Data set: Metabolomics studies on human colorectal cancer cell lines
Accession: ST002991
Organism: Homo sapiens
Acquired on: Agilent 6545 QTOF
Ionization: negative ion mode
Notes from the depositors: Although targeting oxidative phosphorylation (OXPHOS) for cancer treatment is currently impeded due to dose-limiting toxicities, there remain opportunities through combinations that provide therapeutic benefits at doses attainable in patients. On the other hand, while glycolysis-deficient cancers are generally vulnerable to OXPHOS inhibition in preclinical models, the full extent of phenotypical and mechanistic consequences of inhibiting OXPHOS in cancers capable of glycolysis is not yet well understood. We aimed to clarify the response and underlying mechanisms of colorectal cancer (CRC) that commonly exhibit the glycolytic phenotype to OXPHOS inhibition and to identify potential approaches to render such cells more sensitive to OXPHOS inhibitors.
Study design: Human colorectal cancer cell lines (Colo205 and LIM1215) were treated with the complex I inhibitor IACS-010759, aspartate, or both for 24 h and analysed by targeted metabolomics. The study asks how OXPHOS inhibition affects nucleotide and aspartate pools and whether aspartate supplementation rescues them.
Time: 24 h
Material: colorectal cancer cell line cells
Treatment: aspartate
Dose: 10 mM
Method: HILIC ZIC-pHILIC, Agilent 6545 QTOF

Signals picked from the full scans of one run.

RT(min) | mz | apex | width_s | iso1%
8.79 | 339.221 | 2.9e3 | 28 | -
8.79 | 188.057 | 2.5e3 | 5 | -
8.82 | 373.083 | 3.0e3 | 236 | -
8.82 | 283.283 | 2.7e3 | 94 | -
8.83 | 560.899 | 6.5e3 | 7 | -
8.84 | 120.053 | 4.6e3 | 8 | -
8.84 | 87.009 | 3.6e3 | 34 | -
8.84 | 256.060 | 2.0e3 | 20 | -
8.85 | 189.033 | 3.1e3 | 24 | -
8.85 | 389.081 | 2.3e3 | 48 | -
8.86 | 231.004 | 4.3e3 | 91 | -
8.86 | 373.105 | 2.1e3 | 18 | -
8.88 | 418.098 | 3.8e3 | 5 | -
8.88 | 434.123 | 2.9e3 | 14 | -
8.88 | 267.160 | 2.1e3 | 90 | -
8.90 | 172.974 | 3.2e3 | 43 | -
8.94 | 344.062 | 3.8e3 | 33 | -
8.94 | 444.996 | 3.6e3 | 9 | -
8.94 | 373.087 | 3.2e3 | 5 | -
8.97 | 195.005 | 2.3e3 | 55 | -
8.98 | 265.148 | 2.7e3 | 95 | -
8.99 | 418.098 | 3.5e3 | 5 | -
8.99 | 544.992 | 2.9e3 | 9 | -
9.00 | 394.998 | 4.5e3 | 12 | -
9.01 | 436.109 | 4.1e3 | 5 | -
9.02 | 326.031 | 3.6e3 | 149 | -
9.03 | 139.013 | 2.1e3 | 3 | -
9.06 | 434.099 | 5.7e3 | 210 | -
9.06 | 295.003 | 2.4e3 | 94 | -
9.08 | 96.978 | 2.7e3 | 10 | -
9.08 | 280.903 | 2.4e3 | 45 | -
9.11 | 331.001 | 2.5e3 | 30 | -
9.11 | 434.123 | 2.5e3 | 7 | -
9.12 | 195.033 | 5.0e3 | 28 | -
9.12 | 293.197 | 2.4e3 | 28 | -
9.12 | 594.987 | 2.1e3 | 3 | -
9.14 | 828.990 | 3.6e3 | 732 | -
9.14 | 323.082 | 3.5e3 | 5 | -
9.14 | 138.019 | 2.6e3 | 20 | -
9.16 | 120.053 | 4.9e3 | 12 | -
9.16 | 233.039 | 3.2e3 | 171 | -
9.17 | 416.111 | 4.4e3 | 11 | -
9.17 | 247.457 | 3.6e3 | 21 | -
9.17 | 195.050 | 2.7e3 | 29 | -
9.17 | 326.051 | 2.2e3 | 124 | -
9.18 | 389.077 | 2.2e3 | 164 | -
9.19 | 110.976 | 4.5e3 | 25 | -
9.20 | 253.018 | 2.9e3 | 125 | -
9.20 | 108.020 | 2.1e3 | 21 | -
9.21 | 238.130 | 2.9e3 | 5 | -
9.21 | 297.174 | 2.5e3 | 18 | -
9.21 | 189.037 | 2.2e3 | 7 | -
9.23 | 581.959 | 2.5e3 | 354 | -
9.24 | 233.020 | 6.1e3 | 195 | -
9.25 | 96.978 | 2.3e3 | 18 | -
9.26 | 418.099 | 4.5e3 | 21 | -
9.26 | 240.103 | 3.1e3 | 35 | -
9.26 | 244.119 | 2.6e3 | 34 | -
9.27 | 392.091 | 4.0e3 | 43 | -
9.27 | 399.058 | 2.7e3 | 36 | -
9.28 | 560.899 | 7.0e3 | 25 | -
9.28 | 434.123 | 2.6e3 | 10 | -
9.29 | 445.223 | 2.7e3 | 7 | -
9.30 | 344.040 | 5.1e3 | 21 | -
9.30 | 191.017 | 2.7e3 | 114 | -
9.32 | 282.102 | 2.9e3 | 32 | -
9.32 | 459.195 | 2.4e3 | 19 | -
9.32 | 373.104 | 2.2e3 | 11 | -
9.33 | 321.081 | 6.2e3 | 33 | -
9.33 | 240.085 | 6.0e3 | 33 | -
9.33 | 244.099 | 4.9e3 | 30 | -
9.33 | 530.279 | 3.8e3 | 33 | -
9.33 | 321.101 | 3.8e3 | 24 | -
9.33 | 256.060 | 2.4e3 | 36 | -
9.33 | 226.089 | 2.4e3 | 30 | -
9.33 | 138.001 | 2.3e3 | 8 | -
9.34 | 120.053 | 6.5e3 | 7 | -
9.34 | 339.221 | 2.8e3 | 42 | -
9.35 | 146.096 | 6.8e3 | 32 | -
9.35 | 323.079 | 4.9e3 | 32 | -
9.35 | 401.057 | 2.0e3 | 27 | -
9.35 | 422.035 | 2.0e3 | 29 | -
9.35 | 530.304 | 2.0e3 | 19 | -
9.36 | 252.034 | 8.1e3 | 139 | -
9.36 | 571.186 | 4.9e3 | 31 | -
9.36 | 99.045 | 2.2e3 | 41 | -
9.37 | 445.200 | 4.9e3 | 23 | -
9.37 | 544.295 | 3.8e3 | 30 | -
9.37 | 211.097 | 3.6e3 | 29 | -
9.37 | 211.115 | 2.2e3 | 7 | -
9.37 | 558.310 | 2.1e3 | 31 | -
9.37 | 393.070 | 2.0e3 | 22 | -
9.38 | 400.055 | 7.9e3 | 31 | -
9.38 | 438.217 | 6.9e3 | 22 | -
9.38 | 437.088 | 2.0e3 | 43 | -
9.39 | 88.052 | 6.0e3 | 39 | -
9.41 | 103.999 | 7.5e3 | 55 | -
9.41 | 208.025 | 2.3e3 | 99 | -
9.42 | 262.067 | 3.6e3 | 32 | -
9.42 | 250.978 | 2.3e3 | 23 | -
